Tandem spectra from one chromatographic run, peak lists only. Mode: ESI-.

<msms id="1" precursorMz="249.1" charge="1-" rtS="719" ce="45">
<MZ>140.1 142.8 145.4 152.4 171.8 180.0 249.2</MZ>
<h>77.6 64.7 68.6 66.4 75.8 80.6 100.0</h>
</msms>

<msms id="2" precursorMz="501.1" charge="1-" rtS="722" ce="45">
<MZ>105.8 110.2 116.3 132.1 146.6 152.1 165.2 174.8 177.1 185.5 202.5 205.5 249.8 284.0 285.9 405.4 462.3 501.1</MZ>
<h>25.5 30.5 27.0 26.3 23.3 25.2 30.2 25.2 25.9 22.7 28.2 28.4 24.9 24.0 24.4 33.8 28.4 100.0</h>
</msms>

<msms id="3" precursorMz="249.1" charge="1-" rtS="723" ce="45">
<MZ>106.2 145.2 155.0 159.9 165.1 201.2 221.4 230.9</MZ>
<h>90.6 97.4 91.9 91.9 94.1 100.0 88.7 96.4</h>
</msms>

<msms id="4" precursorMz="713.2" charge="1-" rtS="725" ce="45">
<MZ>102.4 106.8 111.8 141.4 171.6 178.9 183.4 192.1 196.0 196.1 217.9 225.1 250.0 266.5 291.7 296.1 395.2 431.4 564.1 669.2 713.2</MZ>
<h>30.5 28.9 29.7 29.0 36.3 27.5 29.7 29.1 26.0 27.9 27.1 23.9 27.3 28.7 30.7 26.5 26.4 26.4 27.1 36.6 100.0</h>
</msms>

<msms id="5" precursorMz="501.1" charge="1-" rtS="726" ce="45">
<MZ>113.1 113.9 116.6 128.2 139.9 151.1 164.7 166.2 169.7 172.1 206.0 223.5 251.1 255.0 287.3 368.0 451.1 462.5 501.1</MZ>
<h>22.5 26.4 24.0 27.1 25.5 27.3 22.7 24.6 25.5 27.1 23.4 26.5 25.2 24.3 27.4 24.5 26.7 23.6 100.0</h>
</msms>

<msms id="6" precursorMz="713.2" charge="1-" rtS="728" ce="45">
<MZ>108.6 116.1 121.2 123.0 130.7 135.1 156.7 168.5 191.8 241.7 258.9 270.7 274.5 375.1 591.1 598.9 669.2 670.2 713.2</MZ>
<h>19.3 25.0 26.3 23.5 23.6 21.2 25.0 26.8 23.0 24.9 22.2 30.7 26.5 22.6 25.0 25.8 48.8 25.1 100.0</h>
</msms>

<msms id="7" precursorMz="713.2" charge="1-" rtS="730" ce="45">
<MZ>108.9 120.7 123.3 146.3 163.3 185.8 188.5 210.9 277.0 284.5 374.8 669.2 713.2</MZ>
<h>19.7 22.8 25.5 23.3 20.4 22.7 20.0 20.8 20.0 22.0 26.8 37.9 100.0</h>
</msms>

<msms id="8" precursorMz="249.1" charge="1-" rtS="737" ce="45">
<MZ>152.3 154.6 209.7 229.3</MZ>
<h>84.2 92.7 97.9 100.0</h>
</msms>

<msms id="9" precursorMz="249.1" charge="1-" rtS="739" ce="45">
<MZ>105.5 111.4 115.1 127.7 136.0 144.0 177.6 182.3 190.5 199.2 240.3 249.1</MZ>
<h>31.6 35.1 31.7 31.4 39.1 37.7 30.5 31.5 32.1 37.5 31.8 100.0</h>
</msms>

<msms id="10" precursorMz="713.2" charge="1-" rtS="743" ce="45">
<MZ>105.9 148.0 173.0 202.8 240.2 272.5 285.6 290.1 318.8 326.3 485.3 601.4 713.2</MZ>
<h>20.1 20.0 17.1 17.2 17.7 17.8 19.2 19.7 20.2 21.0 19.1 19.6 100.0</h>
</msms>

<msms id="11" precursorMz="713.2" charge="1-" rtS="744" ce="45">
<MZ>110.0 121.2 147.0 159.2 178.6 189.8 271.2 289.7 328.0 343.2 371.6 587.2 669.2 707.4 713.2</MZ>
<h>23.4 22.1 19.5 21.0 23.7 21.6 26.4 26.2 23.0 21.5 24.4 21.0 33.8 21.1 100.0</h>
</msms>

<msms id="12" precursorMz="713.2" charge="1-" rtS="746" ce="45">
<MZ>101.3 103.7 106.5 175.0 216.1 222.9 235.2 267.3 313.3 669.2 669.8 674.9 713.2</MZ>
<h>24.9 22.4 20.1 20.9 20.6 24.9 25.7 24.5 23.9 45.6 24.2 23.9 100.0</h>
</msms>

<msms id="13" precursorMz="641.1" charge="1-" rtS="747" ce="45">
<MZ>113.7 120.3 126.1 129.8 151.6 157.4 174.1 199.1 206.5 223.1 229.4 273.5 371.9 403.6 405.6 520.9 554.5</MZ>
<h>74.1 89.0 92.4 87.3 79.3 100.0 86.5 82.2 92.5 76.6 81.6 88.0 78.5 76.8 79.1 73.4 81.0</h>
</msms>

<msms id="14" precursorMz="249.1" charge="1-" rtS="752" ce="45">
<MZ>107.1 138.6 166.5 178.5 234.4</MZ>
<h>100.0 96.3 85.5 68.3 81.6</h>
</msms>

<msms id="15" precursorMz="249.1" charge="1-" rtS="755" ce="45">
<MZ>126.7 139.1 141.7 145.7 146.3 166.3 171.8 193.8 246.0</MZ>
<h>97.1 79.1 100.0 78.0 77.2 83.3 91.1 75.5 79.1</h>
</msms>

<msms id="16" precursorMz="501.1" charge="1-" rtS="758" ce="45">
<MZ>100.8 109.4 121.6 145.1 151.8 159.1 182.1 188.2 204.5 217.8 242.1 282.7 331.1 501.1</MZ>
<h>42.9 35.2 42.4 31.4 32.6 36.6 33.5 34.7 32.5 35.1 32.2 39.0 35.2 100.0</h>
</msms>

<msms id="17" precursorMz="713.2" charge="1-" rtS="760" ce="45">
<MZ>104.9 107.3 114.9 117.1 118.5 119.7 126.7 230.9 238.5 241.8 247.4 264.5 341.9 422.0 435.4 456.9 469.9 606.5 629.2 638.5 669.2 713.2</MZ>
<h>28.1 26.5 23.8 25.4 27.9 27.4 27.1 24.1 24.3 25.6 25.0 24.5 25.7 31.0 27.5 33.8 26.2 27.2 25.3 28.4 43.1 100.0</h>
</msms>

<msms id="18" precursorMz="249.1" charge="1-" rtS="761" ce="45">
<MZ>103.2 107.9 111.0 117.5 143.5 159.9 166.5 179.9 184.2 187.7 193.4 227.5 241.0 246.1</MZ>
<h>81.3 88.7 94.2 94.8 93.0 98.3 87.7 85.8 100.0 72.8 78.6 76.7 95.8 85.0</h>
</msms>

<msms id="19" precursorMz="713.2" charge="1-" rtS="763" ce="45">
<MZ>106.8 130.0 133.8 144.7 146.3 167.8 169.5 169.6 181.8 187.2 218.4 227.8 253.4 271.0 346.0 356.5 361.2 475.8 540.7 664.9 669.2 713.2</MZ>
<h>18.3 21.1 19.1 19.9 20.5 18.7 21.3 19.7 19.8 21.8 19.0 23.4 18.4 24.7 18.4 23.2 23.4 20.9 18.6 19.9 27.6 100.0</h>
</msms>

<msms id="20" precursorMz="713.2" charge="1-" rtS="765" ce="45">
<MZ>105.5 109.1 147.1 156.0 207.4 233.3 241.0 295.7 308.0 338.9 398.5 444.1 478.2 669.2 713.2</MZ>
<h>27.9 24.5 26.8 26.4 26.3 26.2 28.0 30.2 25.8 26.7 25.3 24.0 28.8 69.2 100.0</h>
</msms>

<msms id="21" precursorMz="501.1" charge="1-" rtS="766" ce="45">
<MZ>100.6 113.3 125.8 126.4 134.8 153.6 160.0 162.3 168.4 181.9 210.3 277.9 501.1</MZ>
<h>22.3 21.9 19.9 26.0 24.0 23.0 22.4 21.6 22.9 23.4 23.6 21.2 100.0</h>
</msms>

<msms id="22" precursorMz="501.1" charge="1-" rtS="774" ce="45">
<MZ>121.2 125.3 139.6 173.1 182.4 183.4 194.7 285.6 361.3 407.1 475.3 486.2 501.1</MZ>
<h>20.8 20.3 23.4 21.0 22.2 20.5 21.0 21.6 24.5 22.2 22.0 23.2 100.0</h>
</msms>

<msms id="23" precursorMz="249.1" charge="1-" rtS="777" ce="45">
<MZ>121.3 140.4 151.4 166.2 168.5 178.2 237.8</MZ>
<h>81.1 100.0 98.5 79.8 75.6 92.7 78.1</h>
</msms>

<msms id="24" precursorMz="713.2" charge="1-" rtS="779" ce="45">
<MZ>102.9 106.7 109.6 115.2 118.1 128.3 165.8 167.5 181.6 197.8 216.1 233.8 250.1 283.3 453.3 603.6 612.7 668.0 713.2</MZ>
<h>24.9 30.7 23.6 28.1 25.8 24.7 26.2 27.6 29.0 27.9 24.9 23.4 25.5 26.3 31.1 24.3 28.6 30.4 100.0</h>
</msms>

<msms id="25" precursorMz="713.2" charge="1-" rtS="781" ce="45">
<MZ>101.3 101.4 108.9 125.0 136.3 140.5 151.3 152.7 164.4 179.1 193.9 308.2 328.9 515.7 524.0 550.5 584.7 669.2 676.5 713.2</MZ>
<h>23.7 23.5 24.0 21.6 20.1 18.9 21.6 22.8 21.2 20.9 21.3 21.6 21.8 20.3 21.8 21.7 19.3 32.7 26.4 100.0</h>
</msms>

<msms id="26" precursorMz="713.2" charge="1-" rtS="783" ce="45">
<MZ>116.5 194.2 202.5 203.7 228.4 231.3 258.9 287.1 298.9 375.7 381.8 383.2 509.4 575.3 669.2 713.2</MZ>
<h>21.0 20.1 25.6 20.9 21.7 21.3 23.9 20.7 21.5 29.2 22.8 25.4 22.7 21.5 43.1 100.0</h>
</msms>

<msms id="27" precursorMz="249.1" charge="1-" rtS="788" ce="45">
<MZ>109.3 127.0 149.8 150.2 172.2 197.3 211.6 230.3 236.7 249.2</MZ>
<h>79.5 88.2 78.5 76.2 83.0 85.5 81.0 88.8 85.5 100.0</h>
</msms>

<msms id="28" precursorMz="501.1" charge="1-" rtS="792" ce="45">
<MZ>102.7 118.1 122.1 135.5 156.3 157.6 170.0 182.3 229.0 241.7 283.5 384.4 455.9 470.5 501.1</MZ>
<h>27.6 29.3 30.0 29.5 33.3 32.5 31.0 27.9 33.4 26.5 28.5 31.6 31.0 29.2 100.0</h>
</msms>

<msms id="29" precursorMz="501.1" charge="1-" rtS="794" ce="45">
<MZ>123.2 132.4 139.9 145.0 145.5 178.2 188.8 203.1 214.9 360.7 391.6 414.1 475.8 501.1</MZ>
<h>57.7 53.1 54.5 55.8 66.9 52.6 59.4 55.3 53.2 64.8 54.3 66.1 61.7 100.0</h>
</msms>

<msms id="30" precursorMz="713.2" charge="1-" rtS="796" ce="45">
<MZ>102.4 102.7 108.0 136.9 139.7 152.8 164.9 169.3 173.7 184.9 230.7 297.6 320.7 349.6 519.9 669.2 703.7 713.2</MZ>
<h>24.2 24.2 28.8 25.7 25.5 28.9 22.3 25.4 26.9 25.2 28.6 24.6 22.5 26.6 31.2 58.1 25.1 100.0</h>
</msms>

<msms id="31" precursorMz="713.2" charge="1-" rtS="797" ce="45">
<MZ>103.2 125.1 204.5 209.7 260.3 263.7 529.1 550.6 598.1 669.2 703.7 710.4 713.2</MZ>
<h>17.4 20.9 21.4 21.9 20.0 23.2 19.2 24.5 25.4 33.9 19.1 24.3 100.0</h>
</msms>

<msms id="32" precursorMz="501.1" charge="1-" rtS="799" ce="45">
<MZ>109.2 112.3 125.4 162.6 247.1 257.8 268.8 269.0 360.9 501.1</MZ>
<h>38.0 42.7 42.6 45.7 40.2 41.7 46.9 42.6 50.9 100.0</h>
</msms>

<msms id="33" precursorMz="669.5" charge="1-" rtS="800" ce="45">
<MZ>101.9 102.5 136.6 142.8 192.9 236.4 245.9 369.3 405.7 463.8 567.2 577.0 604.0 669.5</MZ>
<h>52.0 41.7 51.1 52.0 50.5 50.4 55.8 52.0 48.7 52.8 51.3 52.1 53.1 100.0</h>
</msms>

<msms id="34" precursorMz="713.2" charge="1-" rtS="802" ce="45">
<MZ>106.7 112.2 134.7 160.0 174.9 178.0 262.2 276.6 284.4 446.5 449.1 568.9 570.8 634.0 669.2 713.2</MZ>
<h>23.5 25.1 26.0 24.0 23.4 26.4 29.7 28.1 27.6 24.4 24.9 22.3 32.4 27.4 43.1 100.0</h>
</msms>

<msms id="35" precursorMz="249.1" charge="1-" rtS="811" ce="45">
<MZ>103.0 115.1 116.3 125.7 164.1 177.7 206.0 218.7 219.0 249.1</MZ>
<h>53.8 68.7 58.4 68.8 55.9 53.5 55.1 61.4 59.5 100.0</h>
</msms>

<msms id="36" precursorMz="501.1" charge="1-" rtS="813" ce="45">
<MZ>109.2 114.1 114.9 149.8 174.3 174.6 178.5 180.9 224.9 256.2 265.2 296.1 458.3 486.7 496.8 501.1</MZ>
<h>51.8 52.4 53.2 46.3 50.6 54.8 48.9 53.2 42.8 58.6 60.0 43.4 53.6 49.6 52.3 100.0</h>
</msms>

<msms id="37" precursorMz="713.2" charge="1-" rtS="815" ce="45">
<MZ>105.3 115.1 122.5 133.6 135.8 140.4 146.5 154.6 155.7 160.4 171.3 189.4 190.2 204.8 290.0 297.9 359.3 669.2 707.7 713.2</MZ>
<h>29.4 25.4 21.3 27.1 22.6 20.0 20.6 22.1 28.3 23.2 27.2 24.6 25.0 24.6 25.3 23.1 23.0 43.5 26.9 100.0</h>
</msms>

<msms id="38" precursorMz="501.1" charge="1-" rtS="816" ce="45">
<MZ>101.9 106.2 108.5 109.5 115.4 123.5 124.3 126.9 132.8 160.0 174.4 221.2 234.4 234.4 256.9 390.9 400.6 457.0 501.1</MZ>
<h>32.3 29.8 32.8 33.9 33.3 36.3 32.3 29.8 34.6 34.3 36.8 30.3 32.9 32.1 31.7 30.4 33.1 41.7 100.0</h>
</msms>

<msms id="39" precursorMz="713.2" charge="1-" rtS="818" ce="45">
<MZ>109.5 112.1 113.2 114.3 123.0 124.1 141.4 177.3 198.1 204.0 316.0 329.5 403.9 406.3 516.6 573.9 669.2 713.2</MZ>
<h>23.3 23.4 22.2 22.5 29.4 23.0 22.8 25.8 20.0 23.3 25.9 30.8 25.7 23.0 19.0 24.6 38.3 100.0</h>
</msms>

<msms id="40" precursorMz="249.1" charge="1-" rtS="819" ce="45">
<MZ>112.2 131.2 136.2 151.3 165.2 197.7 238.1 247.1 249.1</MZ>
<h>39.1 35.8 33.5 32.7 31.7 40.9 35.4 33.9 100.0</h>
</msms>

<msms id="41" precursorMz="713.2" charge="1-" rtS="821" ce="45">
<MZ>106.3 112.4 130.8 132.2 144.1 169.8 216.3 390.3 409.8 641.0 669.2 713.2</MZ>
<h>15.3 16.2 16.2 18.6 16.8 16.7 15.2 15.5 18.8 16.7 24.7 100.0</h>
</msms>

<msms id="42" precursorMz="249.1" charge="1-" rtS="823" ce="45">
<MZ>107.1 118.0 125.3 133.0 146.4 150.6 151.1 153.9 226.0 226.7 245.7</MZ>
<h>96.1 80.6 77.5 100.0 77.1 84.8 77.1 84.7 78.3 76.5 80.2</h>
</msms>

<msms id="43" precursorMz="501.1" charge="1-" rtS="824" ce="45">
<MZ>104.7 113.6 116.6 116.9 144.7 158.9 159.0 252.9 258.7 306.1 340.3 342.0 375.0 501.1</MZ>
<h>53.5 40.3 45.0 50.4 40.1 49.1 40.8 47.5 39.7 43.1 48.5 59.7 41.2 100.0</h>
</msms>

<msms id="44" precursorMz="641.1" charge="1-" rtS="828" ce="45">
<MZ>134.3 157.8 162.3 176.1 248.9 259.2 270.7 332.8 336.0 394.0 413.1 435.1</MZ>
<h>86.8 87.5 88.1 87.1 91.3 80.7 94.9 100.0 92.1 87.2 95.4 88.4</h>
</msms>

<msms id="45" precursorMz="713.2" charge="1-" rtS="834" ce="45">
<MZ>101.2 101.8 115.5 120.5 126.5 129.3 139.7 148.3 152.8 156.3 159.6 246.8 295.2 415.5 561.8 659.7 669.2 713.2</MZ>
<h>20.7 20.2 16.1 16.5 15.6 20.5 20.9 17.1 16.9 18.7 18.4 20.7 18.3 17.8 19.3 20.8 25.2 100.0</h>
</msms>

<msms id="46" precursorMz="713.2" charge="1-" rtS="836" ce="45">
<MZ>108.2 108.8 110.0 112.6 118.7 123.0 131.2 132.2 144.2 239.7 313.8 333.7 549.3 669.2 713.2</MZ>
<h>22.5 25.3 28.5 26.7 23.4 29.2 26.4 25.1 25.6 23.7 25.2 25.9 27.2 53.0 100.0</h>
</msms>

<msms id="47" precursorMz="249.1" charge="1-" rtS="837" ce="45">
<MZ>178.3</MZ>
<h>100.0</h>
</msms>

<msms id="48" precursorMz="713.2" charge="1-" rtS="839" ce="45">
<MZ>110.0 159.7 186.7 263.7 398.2 412.1 461.4 461.4 483.0 669.2 713.2</MZ>
<h>18.2 19.1 20.3 19.7 17.8 17.2 19.3 19.2 18.4 47.0 100.0</h>
</msms>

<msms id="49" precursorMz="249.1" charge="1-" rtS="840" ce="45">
<MZ>104.0 113.3 116.6 157.3 199.9 211.3 239.9 241.0 249.1</MZ>
<h>39.4 44.4 40.0 38.5 41.0 42.3 42.1 40.2 100.0</h>
</msms>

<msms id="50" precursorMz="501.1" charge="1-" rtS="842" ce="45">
<MZ>101.5 110.7 149.2 426.2 480.3 487.0 501.1</MZ>
<h>21.6 22.2 25.3 24.2 28.1 34.9 100.0</h>
</msms>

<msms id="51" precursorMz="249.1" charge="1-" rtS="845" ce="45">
<MZ>116.7 152.8 158.3 174.7 194.9 201.8 229.8</MZ>
<h>76.0 100.0 62.7 69.6 71.4 67.5 85.0</h>
</msms>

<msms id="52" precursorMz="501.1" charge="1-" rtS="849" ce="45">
<MZ>155.6 168.7 205.8 227.5 296.6 322.4 326.1 338.2 475.4 483.5 497.9 501.1</MZ>
<h>29.0 23.7 22.3 22.1 23.0 21.0 26.8 22.1 25.9 22.9 21.3 100.0</h>
</msms>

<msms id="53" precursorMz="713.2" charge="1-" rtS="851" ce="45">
<MZ>112.2 113.9 142.1 163.4 182.9 223.2 240.1 241.7 264.0 266.5 336.8 596.9 669.2 675.7 713.2</MZ>
<h>17.3 15.9 17.7 17.5 15.7 18.2 17.5 17.3 17.7 15.0 16.0 15.4 30.2 16.6 100.0</h>
</msms>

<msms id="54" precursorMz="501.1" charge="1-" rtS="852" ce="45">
<MZ>100.6 112.8 137.8 149.8 155.4 157.8 262.7 296.9 325.1 501.1</MZ>
<h>22.7 24.3 24.5 23.9 23.2 30.6 25.6 23.3 24.4 100.0</h>
</msms>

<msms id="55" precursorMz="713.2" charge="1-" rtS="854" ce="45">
<MZ>100.0 101.6 106.7 108.0 108.3 121.4 134.9 144.0 149.9 153.1 154.7 170.6 196.9 212.8 335.7 355.5 373.3 514.5 597.3 669.2 713.2</MZ>
<h>32.0 25.7 21.3 24.1 28.8 24.5 26.8 20.9 23.3 22.7 30.2 27.7 24.5 25.0 26.2 25.0 28.0 29.2 26.3 52.6 100.0</h>
</msms>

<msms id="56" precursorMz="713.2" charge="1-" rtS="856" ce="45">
<MZ>119.5 120.0 141.5 145.1 151.6 154.9 166.2 170.2 218.9 232.7 258.6 272.9 325.1 474.8 521.9 636.3 646.6 669.2 713.2</MZ>
<h>29.0 31.4 33.5 29.6 33.7 26.0 28.2 30.2 27.4 29.5 27.6 27.3 32.3 30.7 29.3 33.8 27.8 49.5 100.0</h>
</msms>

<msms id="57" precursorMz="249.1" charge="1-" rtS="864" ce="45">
<MZ>103.3 124.9 224.9</MZ>
<h>93.3 100.0 96.9</h>
</msms>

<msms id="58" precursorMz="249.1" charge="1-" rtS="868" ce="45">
<MZ>103.2 119.8 120.6 124.5 125.5 133.4 148.2 162.4 179.8 237.7</MZ>
<h>79.6 92.9 70.8 81.2 79.2 87.6 83.5 73.5 100.0 76.4</h>
</msms>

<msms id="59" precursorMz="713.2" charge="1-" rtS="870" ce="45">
<MZ>101.4 104.3 108.6 111.7 123.8 127.8 139.8 208.6 209.0 242.0 309.0 326.8 340.0 449.2 490.0 669.2 671.9 713.2</MZ>
<h>24.7 18.5 21.0 19.4 21.8 21.2 20.5 21.3 19.8 21.7 20.5 22.5 23.0 21.7 24.0 35.7 19.9 100.0</h>
</msms>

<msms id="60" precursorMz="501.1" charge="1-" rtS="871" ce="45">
<MZ>103.8 105.2 124.0 125.2 158.5 218.0 267.9 329.6 334.8 494.5 501.1</MZ>
<h>29.8 39.7 35.5 38.2 33.0 34.9 36.1 43.2 30.3 40.2 100.0</h>
</msms>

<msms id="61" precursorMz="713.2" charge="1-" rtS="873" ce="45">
<MZ>108.0 118.0 124.1 126.8 162.3 207.1 301.8 517.5 541.5 713.2</MZ>
<h>28.0 23.7 22.2 26.2 26.6 22.4 24.3 23.1 29.1 100.0</h>
</msms>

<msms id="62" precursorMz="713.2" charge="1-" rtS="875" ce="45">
<MZ>105.4 122.7 128.9 135.7 136.8 160.0 181.0 184.6 280.6 336.6 379.9 669.2 670.2 683.3 713.2</MZ>
<h>27.6 24.3 22.3 24.6 28.1 24.2 30.8 27.6 26.6 28.5 24.1 44.5 46.5 24.2 100.0</h>
</msms>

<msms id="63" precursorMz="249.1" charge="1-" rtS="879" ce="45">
<MZ>100.1 105.7 107.3 113.0 122.9 124.5 146.0 157.7 187.0 203.7 249.2</MZ>
<h>38.7 39.2 47.2 48.1 47.6 37.8 43.1 45.9 46.4 44.5 100.0</h>
</msms>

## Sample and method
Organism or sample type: Hevea pauciflora
Mass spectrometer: Thermo LTQ XL
This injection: material: latex; method: negative mode, reversed phase C18; species: H. pauciflora; sample source: Latex; chromatography: Reversed phase; CERI L-column3 C18 Metal-Free column (100 x 2mm, 2µm)
Title: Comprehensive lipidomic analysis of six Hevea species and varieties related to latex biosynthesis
